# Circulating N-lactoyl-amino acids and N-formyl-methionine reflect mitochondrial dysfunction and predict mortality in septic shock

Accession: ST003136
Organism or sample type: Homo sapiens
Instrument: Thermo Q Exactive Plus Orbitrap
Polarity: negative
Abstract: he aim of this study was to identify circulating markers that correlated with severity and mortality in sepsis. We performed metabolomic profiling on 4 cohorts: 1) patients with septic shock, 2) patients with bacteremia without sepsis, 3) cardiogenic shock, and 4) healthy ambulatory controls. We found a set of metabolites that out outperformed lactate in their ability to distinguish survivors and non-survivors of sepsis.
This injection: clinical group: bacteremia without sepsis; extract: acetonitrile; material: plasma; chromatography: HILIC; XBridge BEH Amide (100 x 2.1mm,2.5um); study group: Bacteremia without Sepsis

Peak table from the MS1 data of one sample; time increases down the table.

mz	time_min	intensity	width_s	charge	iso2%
425.121	3.17	3.3e4	7	-	-
288.922	3.19	4.3e5	7	-	-
286.925	3.19	4.1e5	7	-	-
443.075	3.19	2.9e5	6	-	-
282.778	3.19	2.5e5	12	-	-
303.083	3.19	2.4e5	11	-	-
465.100	3.19	2.1e5	7	-	-
337.041	3.19	2.0e5	7	-	-
93.010	3.19	1.8e5	133	-	-
250.949	3.19	1.6e5	7	-	-
269.151	3.19	1.6e5	7	-	-
290.919	3.19	1.6e5	7	-	-
168.858	3.19	1.1e5	11	-	-
83.014	3.19	1.1e5	12	-	-
252.946	3.19	8.5e4	6	-	-
226.049	3.19	8.4e4	16	-	-
202.072	3.19	7.7e4	11	-	-
339.050	3.19	6.3e4	6	-	-
442.079	3.19	6.1e4	6	-	-
160.868	3.19	5.7e4	6	-	-
336.044	3.19	4.0e4	5	-	-
244.059	3.19	3.9e4	5	-	-
197.068	3.21	6.8e5	13	1	-
270.798	3.21	6.7e5	11	-	-
410.058	3.21	4.5e5	13	1	36
188.035	3.21	4.4e5	8	-	-
273.075	3.21	4.0e5	8	-	-
171.008	3.21	3.8e5	7	-	-
147.030	3.21	3.8e5	11	-	-
135.895	3.21	3.6e5	14	-	-
374.082	3.21	3.3e5	13	-	-
326.760	3.21	3.3e5	11	-	-
212.839	3.21	3.1e5	11	-	-
110.025	3.21	2.5e5	8	-	-
272.795	3.21	2.1e5	12	-	-
112.047	3.21	1.8e5	3	-	-
281.020	3.21	1.8e5	8	-	-
324.762	3.21	1.7e5	11	-	-
281.023	3.21	1.6e5	7	-	-
275.072	3.21	1.6e5	7	-	-
342.734	3.21	1.5e5	11	-	-
344.730	3.21	1.5e5	11	-	-
384.718	3.21	1.5e5	11	-	-
386.716	3.21	1.4e5	12	-	-
166.860	3.21	1.3e5	11	-	-
282.033	3.21	1.3e5	7	-	-
330.754	3.21	1.1e5	11	-	-
398.104	3.21	1.1e5	13	-	-
442.677	3.21	1.0e5	9	-	-
444.674	3.21	9.9e4	11	-	-
245.026	3.21	9.0e4	8	-	-
162.013	3.21	8.2e4	14	-	-
171.832	3.21	8.2e4	14	-	-
460.648	3.21	8.2e4	12	-	-
158.871	3.21	7.7e4	13	-	-
502.633	3.21	6.8e4	11	-	-
264.018	3.21	6.7e4	13	-	-
356.140	3.21	6.6e4	4	-	-
255.822	3.21	6.6e4	9	-	-
112.896	3.21	6.5e4	14	-	-
227.104	3.21	6.4e4	5	-	-
135.971	3.21	6.1e4	19	-	-
257.819	3.21	6.1e4	13	-	-
300.749	3.21	6.0e4	11	-	-
70.261	3.21	5.9e4	6	-	-
504.630	3.21	5.8e4	8	-	-
578.563	3.21	5.7e4	7	-	-
257.151	3.21	5.7e4	11	-	-
112.045	3.21	5.4e4	7	-	-
484.284	3.23	7.4e5	9	1	30
266.804	3.23	6.1e5	11	-	-
210.842	3.23	6.0e5	11	-	-
280.037	3.23	5.5e5	7	-	-
154.881	3.23	3.9e5	11	-	-
113.049	3.23	3.4e5	5	-	-
293.997	3.23	3.2e5	9	-	-
328.757	3.23	2.9e5	9	-	-
112.047	3.23	2.7e5	3	-	-
219.037	3.23	2.4e5	13	-	-
257.078	3.23	2.4e5	9	-	-
286.772	3.23	2.3e5	12	-	-
226.816	3.23	2.1e5	9	-	-
255.135	3.23	2.0e5	13	-	-
132.900	3.23	1.8e5	11	-	-
330.092	3.23	1.6e5	15	-	-
371.105	3.23	1.5e5	14	-	-
169.834	3.23	1.4e5	14	-	-
402.689	3.23	1.2e5	11	-	-
122.976	3.23	1.1e5	13	-	-
214.837	3.23	9.7e4	11	-	-
453.177	3.23	9.3e4	9	-	-
288.769	3.23	8.8e4	11	-	-
222.077	3.23	8.6e4	12	-	-
194.015	3.23	8.4e4	15	-	-
200.986	3.23	8.4e4	14	-	-
346.728	3.23	8.3e4	8	-	-
144.045	3.23	8.3e4	8	-	-
567.317	3.23	8.1e4	13	-	-
291.075	3.23	7.9e4	9	-	-
458.651	3.23	7.4e4	11	-	-
140.035	3.23	7.3e4	9	-	-
277.096	3.23	6.5e4	12	-	-
186.041	3.23	6.0e4	11	-	-
404.687	3.23	5.8e4	8	-	-
82.030	3.23	5.7e4	15	-	-
358.708	3.23	5.6e4	5	-	-
439.115	3.23	5.5e4	11	-	-
576.565	3.23	5.2e4	7	-	-
149.987	3.23	4.5e4	11	-	-
226.997	3.23	4.3e4	14	-	-
99.009	3.25	6.6e5	11	-	-
134.061	3.25	6.4e5	9	-	-
98.967	3.25	4.7e5	11	-	-
110.899	3.25	4.1e5	15	-	-
208.845	3.25	4.1e5	11	-	-
284.775	3.25	3.8e5	11	-	-
170.997	3.25	2.2e5	11	-	-
197.032	3.25	1.8e5	11	-	-
167.837	3.25	1.6e5	13	-	-
243.076	3.25	1.2e5	8	-	-
137.892	3.25	1.1e5	15	-	-
200.056	3.25	1.1e5	9	-	-
239.040	3.25	1.0e5	7	-	-
224.819	3.25	9.9e4	11	-	-
250.093	3.25	9.6e4	8	-	-
175.025	3.25	8.7e4	13	-	-
171.043	3.25	8.7e4	12	-	-
228.813	3.25	8.5e4	12	-	-
152.035	3.25	8.2e4	7	-	-
122.033	3.25	6.6e4	17	-	-
382.722	3.25	5.5e4	11	-	-
156.878	3.25	4.9e4	6	-	-
261.008	3.25	4.4e4	13	-	-
309.102	3.25	4.4e4	8	-	-
71.014	3.26	8.2e5	13	-	-
162.839	3.26	6.1e5	19	-	-
108.902	3.26	5.5e5	14	-	-
113.049	3.26	4.7e5	6	-	-
261.087	3.26	3.3e5	7	-	-
293.176	3.26	2.1e5	13	-	-
222.968	3.26	1.6e5	13	-	-
182.032	3.26	1.6e5	12	-	-
178.044	3.26	1.6e5	9	-	-
123.902	3.26	1.4e5	25	-	-
300.068	3.26	1.2e5	12	-	-
400.692	3.26	1.2e5	11	-	-
383.013	3.26	9.4e4	8	-	-
262.060	3.26	9.2e4	11	-	-
211.061	3.26	9.1e4	11	-	-
199.002	3.26	8.8e4	12	-	-
286.049	3.26	8.3e4	11	-	-
191.108	3.26	7.7e4	13	-	-
255.087	3.26	7.7e4	12	-	-
295.994	3.26	7.6e4	9	-	-
327.067	3.26	7.4e4	11	-	-
173.057	3.26	7.3e4	13	-	-
340.737	3.26	7.3e4	11	-	-
388.713	3.26	6.7e4	9	-	-
186.077	3.26	6.3e4	14	-	-
446.671	3.26	6.1e4	9	-	-
192.088	3.26	5.8e4	9	-	-
133.014	3.26	5.7e4	22	-	-
129.068	3.26	5.6e4	9	-	-
518.606	3.26	5.5e4	7	-	-
122.036	3.26	5.2e4	15	-	-
177.971	3.26	5.0e4	5	-	-
257.043	3.26	4.8e4	9	-	-
400.102	3.26	4.8e4	9	-	-
442.142	3.26	4.7e4	14	-	-
95.953	3.26	4.2e4	9	-	-
469.142	3.26	3.9e4	8	-	-
147.066	3.28	8.1e5	9	-	-
160.842	3.28	5.7e5	28	-	-
193.062	3.28	4.3e5	9	-	-
173.004	3.28	3.3e5	12	-	-
265.061	3.28	3.0e5	12	-	-
149.025	3.28	2.3e5	8	-	-
250.072	3.28	1.6e5	13	-	-
207.087	3.28	1.4e5	11	-	-
159.030	3.28	1.4e5	15	-	-
329.153	3.28	1.3e5	11	-	-
188.093	3.28	1.3e5	13	-	-
388.010	3.28	1.1e5	11	-	-
175.001	3.28	1.1e5	8	-	-
301.051	3.28	1.0e5	13	-	-
220.062	3.28	1.0e5	9	-	-
335.038	3.28	9.8e4	5	-	-
134.897	3.28	9.1e4	12	-	-
180.067	3.28	9.0e4	12	-	-
250.982	3.28	8.2e4	12	-	-
110.036	3.28	8.1e4	9	-	-
297.063	3.28	8.1e4	5	-	-
342.078	3.28	7.6e4	12	-	-
273.038	3.28	7.5e4	9	-	-
277.033	3.28	7.1e4	12	-	-
221.971	3.28	6.8e4	8	-	-
373.102	3.28	6.7e4	13	-	-
273.057	3.28	6.7e4	11	-	-
333.041	3.28	6.6e4	5	-	-
159.845	3.28	6.4e4	13	-	-
199.011	3.28	6.1e4	13	-	-
125.900	3.28	5.7e4	9	-	-
259.027	3.28	5.2e4	7	-	-
302.065	3.28	5.1e4	11	-	-
142.999	3.28	5.0e4	12	-	-
128.999	3.28	4.7e4	9	-	-
142.015	3.28	4.6e4	12	-	-
390.006	3.28	4.5e4	6	-	-
167.108	3.28	4.5e4	9	-	-
520.603	3.28	4.2e4	9	-	-
121.029	3.30	8.0e5	15	-	-
190.054	3.30	4.4e5	13	-	-
198.059	3.30	4.3e5	8	-	-
240.028	3.30	4.2e5	7	1	31
217.027	3.30	3.3e5	11	-	-
195.103	3.30	3.1e5	12	-	-
174.964	3.30	2.7e5	8	-	-
158.939	3.30	2.1e5	13	-	-
115.004	3.30	2.0e5	17	-	-
132.868	3.30	1.7e5	41	-	-
275.036	3.30	1.3e5	13	-	-
552.130	3.30	1.3e5	12	-	-
219.024	3.30	1.2e5	12	-	-
271.041	3.30	1.1e5	12	-	-
166.984	3.30	1.1e5	14	-	-
347.038	3.30	1.1e5	8	-	-
292.071	3.30	1.0e5	9	-	-
258.992	3.30	1.0e5	15	-	-
488.193	3.30	1.0e5	12	-	-
184.005	3.30	9.5e4	7	-	-
176.961	3.30	9.4e4	12	-	-
441.131	3.30	8.5e4	14	-	-
94.030	3.30	8.5e4	14	-	-
192.070	3.30	8.2e4	14	-	-
291.084	3.30	7.4e4	9	-	-
234.036	3.30	7.1e4	5	-	-
172.098	3.30	7.0e4	14	-	-
225.065	3.30	7.0e4	8	-	-
375.085	3.30	6.4e4	13	-	-
186.002	3.30	6.3e4	6	-	-
119.050	3.30	6.3e4	11	-	-
447.093	3.30	5.7e4	14	-	-
462.645	3.30	5.5e4	6	-	-
135.056	3.30	5.4e4	29	-	-
93.002	3.30	4.8e4	15	-	-
144.030	3.30	4.5e4	12	-	-
236.928	3.30	3.9e4	23	-	-
164.058	3.32	7.3e5	8	1	-
164.840	3.32	6.1e5	15	-	-
220.971	3.32	4.5e5	13	-	-
443.257	3.32	3.3e5	18	1	33
315.042	3.32	3.3e5	15	-	-
200.034	3.32	2.3e5	7	-	-
166.835	3.32	2.2e5	15	-	-
214.997	3.32	2.0e5	17	-	-
343.995	3.32	1.6e5	14	-	-
158.003	3.32	1.5e5	12	-	-
273.008	3.32	1.2e5	11	-	-
277.090	3.32	1.2e5	8	-	-
197.046	3.32	1.2e5	15	-	-
278.975	3.32	1.1e5	8	-	-
134.865	3.32	9.1e4	42	-	-
167.002	3.32	9.1e4	15	-	-
163.040	3.32	9.0e4	9	-	-
135.045	3.32	8.9e4	13	-	-
202.032	3.32	8.3e4	7	-	-
209.934	3.32	7.9e4	12	-	-
246.044	3.32	6.1e4	14	-	-
349.035	3.32	6.0e4	7	-	-
231.028	3.32	5.8e4	13	-	-
196.986	3.32	5.4e4	15	-	-
836.008	3.32	4.4e4	22	-	-
279.087	3.32	4.1e4	5	-	-
208.935	3.34	7.0e5	12	-	-
252.942	3.34	5.2e5	34	-	-
330.919	3.34	4.9e5	15	-	-
210.932	3.34	2.7e5	11	-	-
329.923	3.34	1.2e5	12	-	-
161.842	3.34	6.9e4	15	-	-
216.993	3.34	6.6e4	13	-	-
180.050	3.34	6.1e4	19	-	-
333.915	3.34	4.3e4	6	-	-
346.092	3.36	1.2e5	10	-	-
310.116	3.36	8.6e4	10	-	-
367.055	3.36	8.0e4	8	-	-
348.089	3.36	5.5e4	7	-	-
250.945	3.36	4.5e4	21	-	-
323.054	3.36	3.1e4	6	-	-
172.958	3.38	6.6e4	32	-	-
305.099	3.40	4.9e4	9	-	-
300.968	3.40	3.6e4	18	-	-
260.918	3.40	3.4e4	17	-	-
245.078	3.42	3.8e5	10	1	-
258.921	3.42	2.6e5	30	-	-
164.836	3.42	1.3e5	4	-	-
253.019	3.42	7.8e4	16	-	-
385.029	3.42	5.9e4	7	-	-
232.925	3.42	4.5e4	20	-	-
158.119	3.42	4.5e4	7	-	-
282.052	3.42	4.4e4	9	-	-
286.912	3.42	4.0e4	20	-	-
193.013	3.44	2.9e5	9	-	-
185.022	3.44	2.5e5	13	-	-
97.005	3.44	2.2e5	10	-	-
276.932	3.44	1.0e5	23	-	-
187.019	3.44	8.1e4	13	-	-
162.042	3.44	5.6e4	12	-	-
276.055	3.44	3.4e4	9	-	-
248.024	3.44	3.0e4	12	-	-
114.031	3.46	3.4e5	10	-	-
137.036	3.46	1.2e5	12	-	-
195.010	3.46	1.0e5	9	-	-
158.034	3.46	5.5e4	10	-	-
259.921	3.46	5.0e4	21	-	-
140.010	3.46	3.5e4	7	-	-
293.055	3.48	4.8e4	7	-	-
151.040	3.51	2.6e5	28	1	-
498.991	3.51	3.2e4	18	-	-
619.289	3.53	3.5e5	6	1	-
107.050	3.53	9.2e4	28	-	-
599.321	3.53	5.4e4	5	-	-
215.015	3.55	4.4e5	9	1	34
597.305	3.55	7.4e4	7	-	-
411.108	3.55	3.6e4	9	-	-
595.289	3.57	1.4e5	6	1	-
332.077	3.57	4.6e4	9	-	-
183.052	3.59	3.8e5	11	1	-
156.067	3.59	1.0e5	32	-	-
180.053	3.59	1.0e5	10	-	-
526.248	3.59	5.2e4	6	-	-
243.135	3.61	2.6e5	6	-	-
262.620	3.61	1.7e5	7	-	-
462.177	3.63	1.9e5	6	-	-
106.923	3.63	8.1e4	24	-	-
99.926	3.63	6.9e4	29	-	-
217.062	3.63	5.9e4	16	-	-
241.119	3.65	5.4e5	8	1	-
195.976	3.65	2.9e5	21	-	-
89.970	3.65	2.8e5	24	-	-
193.979	3.65	2.0e5	27	-	-
197.958	3.65	2.0e5	29	-	-
139.985	3.65	1.5e5	10	-	-
350.088	3.65	1.5e5	5	-	-
127.015	3.65	1.5e5	22	-	-
197.973	3.65	1.2e5	26	-	-
199.954	3.65	1.1e5	29	-	-
140.047	3.65	6.6e4	13	-	-
167.035	3.65	6.3e4	6	-	-
252.088	3.65	6.0e4	4	-	-
837.340	3.65	5.7e4	6	-	-
611.380	3.65	5.6e4	7	-	-
138.988	3.65	5.2e4	22	-	-
330.481	3.65	4.7e4	17	-	-
91.967	3.65	4.5e4	22	-	-
328.484	3.65	3.9e4	20	-	-
354.986	3.65	3.7e4	11	-	-
837.505	3.65	3.7e4	10	-	-
110.917	3.65	3.0e4	17	-	-
944.011	3.65	3.0e4	14	-	-
528.264	3.67	6.9e5	6	1	-
140.976	3.67	5.4e5	21	-	-
142.973	3.67	4.9e5	26	-	-
87.973	3.67	4.3e5	23	-	-
127.051	3.67	3.8e5	6	-	-
74.940	3.67	2.0e5	24	-	-
125.946	3.67	1.4e5	17	-	-
134.013	3.67	1.4e5	11	-	-
288.779	3.67	1.3e5	14	-	-
245.093	3.67	1.2e5	4	-	-
258.992	3.67	1.1e5	7	-	-
123.048	3.67	1.1e5	11	-	-
168.030	3.67	8.1e4	8	-	-
108.920	3.67	7.7e4	27	-	-
146.028	3.67	6.0e4	5	-	-
200.951	3.67	5.8e4	28	-	-
291.210	3.67	4.9e4	9	-	-
694.001	3.67	4.8e4	12	-	-
838.671	3.67	4.5e4	22	-	-
499.656	3.67	4.5e4	15	-	-
301.983	3.67	4.4e4	12	-	-
836.675	3.67	4.4e4	11	-	-
136.010	3.67	4.3e4	7	-	-
242.961	3.67	4.2e4	20	-	-
840.002	3.67	4.1e4	22	-	-
130.059	3.67	3.9e4	12	-	-
140.035	3.67	3.8e4	12	-	-
335.102	3.67	3.5e4	5	-	-
784.337	3.67	3.2e4	11	-	-
497.659	3.67	3.0e4	15	-	-
128.035	3.69	8.3e5	8	1	-
142.051	3.69	7.7e5	12	1	-
150.056	3.69	5.6e5	5	-	-
112.986	3.69	5.3e5	11	-	-
230.023	3.69	4.4e5	12	-	-
264.101	3.69	4.0e5	8	-	-
105.019	3.69	2.8e5	11	-	-
159.066	3.69	2.3e5	8	-	-
130.051	3.69	2.3e5	15	-	-
108.030	3.69	2.1e5	8	-	-
143.035	3.69	2.0e5	10	-	-
